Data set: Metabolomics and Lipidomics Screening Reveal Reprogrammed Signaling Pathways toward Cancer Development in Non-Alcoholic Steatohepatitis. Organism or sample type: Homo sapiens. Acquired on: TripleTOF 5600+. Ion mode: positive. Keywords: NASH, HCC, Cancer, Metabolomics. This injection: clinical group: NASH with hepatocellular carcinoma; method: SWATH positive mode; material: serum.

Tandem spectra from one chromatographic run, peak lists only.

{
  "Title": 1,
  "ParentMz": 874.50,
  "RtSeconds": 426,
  "peaks": [[851.349, 674], [851.479, 520], [853.448, 550], [861.531, 706], [862.516, 685], [864.486, 1000], [865.494, 893], [870.448, 607], [870.980, 685], [871.448, 577]]
}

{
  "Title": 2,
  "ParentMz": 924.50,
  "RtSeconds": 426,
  "peaks": [[905.487, 1000], [906.489, 503], [907.472, 90], [908.410, 110], [909.372, 72], [911.448, 73], [914.472, 76], [918.319, 84], [919.408, 108], [922.028, 115]]
}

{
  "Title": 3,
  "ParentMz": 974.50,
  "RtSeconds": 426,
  "peaks": [[882.383, 275], [956.814, 457], [957.169, 300], [961.512, 518], [962.528, 342], [964.487, 286], [967.423, 417], [970.191, 286], [971.457, 317], [972.596, 1000]]
}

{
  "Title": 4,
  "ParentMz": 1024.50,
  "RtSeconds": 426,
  "peaks": [[1001.516, 711], [1001.720, 777], [1001.923, 710], [1002.116, 657], [1009.726, 715], [1009.919, 1000], [1010.116, 913], [1010.323, 820], [1010.543, 488], [1014.092, 609]]
}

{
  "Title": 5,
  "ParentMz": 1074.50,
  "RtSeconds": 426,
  "peaks": [[878.302, 294], [1022.903, 317], [1053.531, 535], [1054.930, 568], [1056.752, 538], [1056.902, 323], [1057.432, 538], [1061.280, 499], [1062.122, 1000], [1072.876, 430]]
}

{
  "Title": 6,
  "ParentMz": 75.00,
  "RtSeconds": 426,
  "peaks": [[53.000, 65], [55.053, 107], [58.065, 63], [59.049, 1000], [61.029, 155], [61.040, 135], [67.053, 72], [69.043, 177], [70.062, 54], [72.080, 63]]
}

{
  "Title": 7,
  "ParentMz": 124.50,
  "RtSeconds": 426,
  "peaks": [[58.066, 666], [59.049, 175], [59.073, 188], [65.039, 152], [70.066, 75], [73.064, 81], [77.040, 81], [118.086, 1000], [121.031, 117], [122.094, 102]]
}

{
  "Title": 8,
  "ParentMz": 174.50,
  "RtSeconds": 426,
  "peaks": [[91.053, 212], [107.048, 202], [115.052, 245], [117.063, 202], [135.044, 452], [138.056, 218], [149.023, 1000], [158.097, 344], [162.110, 638], [163.038, 233]]
}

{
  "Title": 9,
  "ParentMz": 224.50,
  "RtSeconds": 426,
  "peaks": [[85.028, 208], [118.065, 435], [144.079, 256], [146.059, 794], [149.023, 260], [170.060, 204], [187.097, 165], [188.071, 1000], [205.159, 301], [220.182, 144]]
}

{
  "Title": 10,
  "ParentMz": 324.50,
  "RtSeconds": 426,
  "peaks": [[89.058, 676], [133.086, 1000], [134.090, 98], [177.112, 485], [221.141, 143], [239.151, 135], [265.167, 59], [283.175, 191], [309.189, 63], [321.132, 91]]
}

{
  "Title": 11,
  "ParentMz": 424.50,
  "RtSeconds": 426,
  "peaks": [[89.060, 97], [133.085, 123], [217.109, 83], [261.134, 74], [404.219, 125], [405.156, 191], [407.170, 83], [411.224, 1000], [412.228, 282], [413.234, 107]]
}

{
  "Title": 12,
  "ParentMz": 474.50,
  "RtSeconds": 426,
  "peaks": [[233.165, 191], [341.020, 393], [429.092, 189], [445.122, 240], [445.276, 487], [451.172, 229], [453.242, 277], [463.290, 1000], [464.293, 441], [469.195, 265]]
}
